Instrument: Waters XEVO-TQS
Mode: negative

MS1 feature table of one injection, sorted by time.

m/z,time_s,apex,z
196.850,45,3.9e6,-
241.214,45,3.9e6,-
235.452,45,3.7e6,-
296.907,45,3.4e6,-
374.938,45,3.3e6,-
218.808,45,3.1e6,-
213.046,45,2.8e6,-
264.579,45,2.7e6,-
199.027,45,2.5e6,-
248.831,47,4.2e6,-
157.159,47,3.8e6,-
212.982,47,3.7e6,-
298.827,47,3.7e6,-
310.605,47,3.6e6,-
241.342,47,3.5e6,-
263.939,47,3.0e6,-
236.348,47,2.9e6,-
296.843,47,2.9e6,-
141.090,47,2.6e6,-
169.130,50,4.1e6,-
240.701,50,3.9e6,-
123.869,50,3.3e6,-
124.125,50,2.5e6,-
212.726,50,2.5e6,-
212.918,53,2.9e6,-
124.061,58,3.2e6,-
123.933,58,2.8e6,-
225.850,63,4.0e6,-
246.335,63,2.8e6,-
168.554,66,3.7e6,-
174.636,66,2.9e6,-
58.439,66,2.7e6,-
310.926,69,3.9e6,-
118.811,69,3.7e6,-
311.182,69,3.6e6,-
140.770,69,2.5e6,-
173.100,69,2.4e6,-
168.490,69,2.3e6,-
136.289,69,2.2e6,-
285.576,69,2.0e6,-
235.388,71,4.1e6,-
311.310,71,3.9e6,-
263.811,71,3.7e6,-
233.212,71,3.4e6,-
179.373,71,3.4e6,-
324.688,71,3.4e6,-
338.899,71,3.2e6,-
324.624,71,3.1e6,-
175.148,71,2.8e6,-
151.077,71,2.8e6,-
185.839,71,2.7e6,-
265.283,71,2.6e6,-
289.353,71,2.1e6,-
263.555,74,4.2e6,-
265.155,74,4.0e6,-
158.439,74,3.8e6,-
217.784,74,3.5e6,-
269.124,74,3.5e6,-
156.839,74,3.5e6,-
264.771,74,3.4e6,-
238.781,74,3.4e6,-
310.862,74,3.3e6,-
232.507,74,3.3e6,-
291.913,74,3.2e6,-
292.041,74,3.1e6,-
201.267,74,2.5e6,-
289.865,74,2.5e6,-
268.804,74,2.4e6,-
268.036,74,2.4e6,-
158.375,74,2.3e6,-
227.194,74,2.0e6,-
231.867,76,4.2e6,-
232.251,76,4.1e6,-
233.148,76,4.0e6,-
231.611,76,4.0e6,-
289.225,76,3.9e6,-
225.018,76,3.2e6,-
140.898,76,3.1e6,-
185.967,76,2.9e6,-
291.721,76,2.9e6,-
264.067,76,2.8e6,-
263.747,76,2.8e6,-
263.491,76,2.7e6,-
268.996,76,2.6e6,-
223.033,76,2.5e6,-
245.247,76,2.3e6,-
285.704,76,2.2e6,-
311.054,79,4.1e6,-
118.747,79,3.8e6,-
237.949,79,3.5e6,-
179.309,79,3.4e6,-
219.064,79,3.3e6,-
240.637,79,3.3e6,-
310.670,79,3.3e6,-
339.219,79,3.2e6,-
285.832,79,2.9e6,-
268.100,79,2.8e6,-
264.003,79,2.8e6,-
338.963,79,2.7e6,-
169.194,79,2.6e6,-
274.822,79,2.6e6,-
297.163,79,2.5e6,-
212.918,79,2.3e6,-
156.903,82,3.9e6,-
289.289,82,3.9e6,-
241.214,82,3.7e6,-
116.378,82,3.7e6,-
192.881,82,3.1e6,-
232.443,82,3.1e6,-
265.091,82,2.8e6,-
274.630,82,2.3e6,-
268.932,84,3.7e6,-
240.765,84,3.6e6,-
238.845,84,3.3e6,-
157.095,84,3.2e6,-
339.155,84,3.1e6,-
233.276,84,3.0e6,-
141.026,84,3.0e6,-
325.457,84,2.4e6,-
220.984,84,2.3e6,-
339.091,87,3.7e6,-
235.772,87,3.6e6,-
374.938,87,3.6e6,-
255.553,87,3.5e6,-
220.856,87,3.3e6,-
170.987,87,3.0e6,-
170.923,87,3.0e6,-
268.740,87,2.6e6,-
292.810,87,2.5e6,-
338.643,87,2.4e6,-
325.393,90,4.1e6,-
118.875,90,3.5e6,-
282.631,90,3.4e6,-
298.891,90,3.4e6,-
264.899,90,3.2e6,-
292.682,90,3.1e6,-
220.664,90,3.0e6,-
140.834,90,3.0e6,-
199.155,90,2.9e6,-
219.000,90,2.8e6,-
226.170,90,2.4e6,-
198.899,90,2.3e6,-
211.062,90,2.3e6,-
375.258,90,2.2e6,-
240.829,92,3.7e6,-
254.657,92,3.7e6,-
298.955,92,3.5e6,-
339.283,92,3.4e6,-
192.945,92,3.4e6,-
192.817,92,3.2e6,-
200.563,92,3.1e6,-
219.512,92,3.1e6,-
236.092,92,3.0e6,-
235.964,92,2.9e6,-
239.165,92,2.9e6,-
196.722,92,2.8e6,-
240.573,92,2.8e6,-
222.969,92,2.7e6,-
237.757,92,2.7e6,-
236.156,92,2.5e6,-
211.126,92,2.5e6,-
374.490,92,2.3e6,-
263.939,92,2.2e6,-
220.344,92,2.1e6,-
196.786,95,4.2e6,-
178.733,95,4.2e6,-
339.027,95,4.1e6,-
267.268,95,4.0e6,-
174.700,95,3.9e6,-
224.954,95,3.9e6,-
225.594,95,3.8e6,-
293.002,95,3.8e6,-
197.042,95,3.7e6,-
237.885,95,3.6e6,-
193.073,95,3.6e6,-
221.113,95,3.4e6,-
375.066,95,3.4e6,-
241.150,95,3.4e6,-
198.963,95,3.3e6,-
235.900,95,3.2e6,-
299.019,95,3.1e6,-
156.775,95,3.0e6,-
274.758,95,2.9e6,-
275.078,95,2.9e6,-
267.972,95,2.9e6,-
374.426,95,2.8e6,-
218.872,95,2.6e6,-
236.348,95,2.3e6,-
232.315,95,2.2e6,-
223.097,95,2.1e6,-
374.682,98,4.2e6,-
244.350,98,3.9e6,-
217.912,98,3.9e6,-
146.916,98,3.8e6,-
135.456,98,3.8e6,-
225.722,98,3.7e6,-
374.746,98,3.7e6,-
293.322,98,3.6e6,-
141.154,98,3.6e6,-
174.892,98,3.5e6,-
217.848,98,3.5e6,-
219.448,98,3.4e6,-
225.082,98,3.3e6,-
424.674,98,3.2e6,-
266.500,98,3.2e6,-
299.083,98,3.2e6,-
242.046,98,3.1e6,-
222.905,98,3.0e6,-
424.995,98,2.9e6,-
209.846,98,2.9e6,-
338.707,98,2.7e6,-
137.889,98,2.7e6,-
95.188,98,2.2e6,-
174.764,100,3.8e6,-
218.232,100,3.7e6,-
293.130,100,3.7e6,-
172.907,100,3.7e6,-
174.828,100,3.7e6,-
374.874,100,3.6e6,-
174.636,100,3.4e6,-
232.699,100,3.4e6,-
241.278,100,3.4e6,-
374.554,100,3.4e6,-
218.168,100,3.4e6,-
172.715,100,3.3e6,-
119.195,100,3.2e6,-
293.066,100,3.1e6,-
196.914,100,3.1e6,-
217.720,100,2.9e6,-
197.106,100,2.9e6,-
119.003,100,2.9e6,-
119.259,100,2.9e6,-
425.123,100,2.8e6,-
268.804,100,2.7e6,-
218.808,100,2.6e6,-
424.610,100,2.4e6,-
175.276,100,2.4e6,-
239.101,100,2.4e6,-
220.728,100,2.4e6,-
220.920,103,4.1e6,-
221.049,103,4.0e6,-
374.618,103,4.0e6,-
220.792,103,4.0e6,-
220.280,103,3.9e6,-
172.843,103,3.8e6,-
218.936,103,3.8e6,-
220.216,103,3.8e6,-
175.084,103,3.8e6,-
209.718,103,3.7e6,-
193.009,103,3.5e6,-
238.013,103,3.4e6,-
172.971,103,3.3e6,-
220.984,103,3.3e6,-
375.002,103,3.0e6,-
172.779,103,2.8e6,-
192.753,103,2.8e6,-
118.683,103,2.7e6,-
146.788,103,2.5e6,-
201.267,103,2.4e6,-
210.934,103,2.3e6,-
223.033,103,2.3e6,-
196.978,105,3.8e6,-
226.042,105,3.5e6,-
218.104,105,3.4e6,-
147.044,105,3.3e6,-
209.910,105,2.8e6,-
210.166,105,2.7e6,-
146.980,105,2.7e6,-
424.739,105,2.4e6,-
249.152,105,2.3e6,-
231.803,105,2.1e6,-
140.770,108,3.5e6,-
249.088,108,3.1e6,-
158.567,108,3.0e6,-
209.782,111,3.3e6,-
218.744,111,1.9e6,-
210.038,113,3.1e6,-
202.612,113,1.8e6,-
151.205,116,2.5e6,-
151.077,116,2.4e6,-
219.128,116,2.3e6,-
210.102,121,2.7e6,-
248.703,121,1.9e6,-
156.775,124,1.4e6,-
134.816,127,3.6e6,-
134.688,127,3.4e6,-
58.439,127,3.4e6,-
241.022,127,1.6e6,-
223.097,127,1.6e6,-
126.238,127,1.2e6,-
225.018,127,1.1e6,-
135.136,129,3.1e6,-
133.408,129,2.8e6,-
222.841,129,2.4e6,-
232.187,129,1.7e6,-
222.585,129,1.4e6,-
223.225,129,1.1e6,-
222.969,132,1.2e6,-
132.896,132,7.5e5,-
135.200,134,3.3e6,-
196.786,134,1.5e6,-
175.020,134,1.2e6,-
173.100,138,1.6e6,-
255.553,138,1.3e6,-
157.159,138,1.0e6,-
169.258,138,1.0e6,-
118.811,143,1.8e6,-
136.801,143,1.5e6,-
174.828,143,1.4e6,-
189.680,143,1.2e6,-
315.022,146,2.1e6,-
156.967,146,1.6e6,-
118.939,146,1.4e6,-
201.907,146,1.2e6,-
219.064,146,1.2e6,-
156.903,149,1.5e6,-
150.181,149,1.2e6,-
160.552,151,2.9e6,-
115.290,151,2.4e6,-
225.978,151,1.7e6,-
315.214,151,1.5e6,-
197.362,151,1.5e6,-
190.000,151,1.4e6,-
227.514,151,1.1e6,-
161.064,154,4.1e6,-
123.421,154,3.5e6,-
160.616,154,3.3e6,-
162.600,154,3.3e6,-
125.661,154,3.2e6,-
162.665,154,3.1e6,-
117.275,154,2.8e6,-
162.729,154,2.4e6,-
315.086,154,1.4e6,-
314.894,154,1.1e6,-
156.647,154,1.0e6,-
156.711,154,9.7e5,-
212.982,157,4.0e6,-
114.394,157,3.2e6,-
225.594,157,2.8e6,-
203.380,157,2.5e6,-
203.956,157,2.1e6,-
217.592,157,1.9e6,-
202.932,157,1.7e6,-
224.185,157,1.5e6,-
206.197,157,1.3e6,-
126.109,159,3.7e6,-
125.533,159,3.4e6,-
125.469,159,3.3e6,-
123.485,159,3.2e6,-
126.174,159,2.7e6,-
205.492,159,2.3e6,-
116.378,159,1.9e6,-
231.739,159,1.6e6,-
127.582,159,1.2e6,-
127.646,159,1.1e6,-
214.519,162,4.3e6,-
205.941,162,4.2e6,-
125.789,162,4.1e6,-
203.892,162,4.1e6,-
125.597,162,4.0e6,-
206.005,162,4.0e6,-
124.189,162,3.4e6,-
200.819,162,3.3e6,-
214.391,162,3.0e6,-
223.353,162,2.7e6,-
203.508,162,2.5e6,-
203.316,162,2.2e6,-
225.658,162,2.2e6,-
124.253,162,2.2e6,-
221.305,162,2.2e6,-
123.357,162,2.1e6,-
116.442,162,2.0e6,-
205.428,162,2.0e6,-
202.868,162,2.0e6,-
225.338,162,2.0e6,-
215.223,162,1.8e6,-
225.274,162,1.8e6,-
224.121,162,1.7e6,-
222.137,162,1.5e6,-
203.188,162,1.5e6,-
127.966,162,1.4e6,-
314.766,162,1.4e6,-
157.095,162,1.4e6,-
303.820,162,1.2e6,-
312.654,162,1.1e6,-
223.417,164,4.2e6,-
212.790,164,4.2e6,-
215.031,164,4.1e6,-
217.400,164,4.1e6,-
203.828,164,4.0e6,-
203.764,164,3.9e6,-
205.877,164,3.8e6,-
203.700,164,3.8e6,-
205.749,164,3.8e6,-
223.545,164,3.5e6,-
215.095,164,3.4e6,-
212.534,164,3.3e6,-
212.470,164,3.2e6,-
203.572,164,3.2e6,-
221.433,164,3.2e6,-
